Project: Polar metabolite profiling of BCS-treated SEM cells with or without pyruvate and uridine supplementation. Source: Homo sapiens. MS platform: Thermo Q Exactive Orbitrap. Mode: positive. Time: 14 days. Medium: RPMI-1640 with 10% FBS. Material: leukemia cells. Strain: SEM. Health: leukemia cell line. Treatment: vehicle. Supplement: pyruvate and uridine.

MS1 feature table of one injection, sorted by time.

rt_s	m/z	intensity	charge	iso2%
262	388.251	4.4e4	-	-
262	112.075	4.3e4	-	-
262	186.112	4.0e4	-	-
263	841.939	4.0e5	-	-
263	335.005	1.4e5	-	-
263	413.785	8.0e4	-	-
263	90.108	6.6e4	-	-
265	871.933	5.3e4	-	-
265	337.001	5.2e4	-	-
265	128.107	4.1e4	-	-
265	174.112	4.0e4	-	-
265	287.221	3.8e4	-	-
266	172.169	5.4e4	-	-
266	285.071	5.2e4	-	-
266	215.102	4.3e4	-	-
266	270.278	4.0e4	-	-
266	832.234	3.8e4	-	-
266	292.073	3.7e4	-	-
267	137.059	1.1e5	-	-
267	369.000	9.3e4	-	-
267	208.169	4.8e4	-	-
267	107.070	4.2e4	-	-
269	117.085	4.3e5	-	-
269	135.101	3.1e5	1	-
269	141.113	8.6e4	-	-
269	261.242	4.8e4	-	-
269	400.240	4.5e4	-	-
269	202.143	4.4e4	-	-
269	538.162	3.6e4	-	-
270	140.107	9.5e4	-	-
270	146.117	4.9e4	-	-
270	382.014	4.8e4	-	-
270	125.096	3.7e4	-	-
272	199.983	2.3e5	-	-
272	129.065	5.8e4	-	-
272	368.262	5.0e4	-	-
273	210.133	2.6e5	1	-
273	90.108	7.7e4	-	-
273	446.232	4.2e4	-	-
273	177.112	4.2e4	-	-
273	179.091	3.9e4	-	-
275	870.938	6.5e4	-	-
275	343.294	5.5e4	-	-
275	397.979	5.3e4	-	-
275	170.081	4.7e4	-	-
275	159.112	4.0e4	-	-
276	414.027	3.6e5	-	-
276	247.114	8.8e4	-	-
276	203.055	5.4e4	-	-
276	210.042	4.8e4	-	-
278	174.056	5.1e4	-	-
278	216.122	4.4e4	-	-
279	415.035	9.2e4	-	-
279	90.108	7.8e4	-	-
279	294.053	4.9e4	-	-
279	418.945	4.3e4	-	-
281	218.138	1.9e5	-	-
281	576.001	1.3e5	-	-
281	414.220	8.1e4	-	-
281	200.128	5.2e4	-	-
281	115.086	4.5e4	-	-
281	328.108	4.5e4	-	-
281	164.118	4.1e4	-	-
281	168.065	4.1e4	-	-
281	162.076	3.6e4	-	-
282	353.021	6.9e4	-	-
282	130.122	4.9e4	-	-
282	202.016	4.8e4	-	-
284	281.098	9.7e4	-	-
284	584.018	5.0e4	-	-
284	142.122	4.2e4	-	-
285	198.087	9.2e4	-	-
285	569.170	8.9e4	-	-
285	648.457	5.3e4	-	-
285	384.292	5.1e4	-	-
285	169.133	4.7e4	-	-
285	391.295	4.6e4	-	-
285	227.127	4.6e4	-	-
285	156.138	4.4e4	-	-
285	192.086	3.8e4	-	-
285	228.122	3.6e4	-	-
286	315.121	4.6e4	-	-
286	388.251	4.3e4	-	-
288	241.154	1.4e5	-	-
288	245.094	8.2e4	-	-
288	90.217	5.6e4	-	-
289	113.034	3.8e5	-	-
289	193.083	1.5e5	-	-
289	245.076	1.4e5	-	-
289	156.101	4.7e4	-	-
289	257.069	4.2e4	-	-
291	414.234	9.9e4	-	-
291	159.076	8.5e4	-	-
291	778.963	6.2e4	-	-
291	174.076	3.8e4	-	-
292	125.071	1.3e5	-	-
292	186.112	5.1e4	-	-
292	172.141	4.2e4	-	-
292	287.221	4.1e4	-	-
292	187.143	4.0e4	-	-
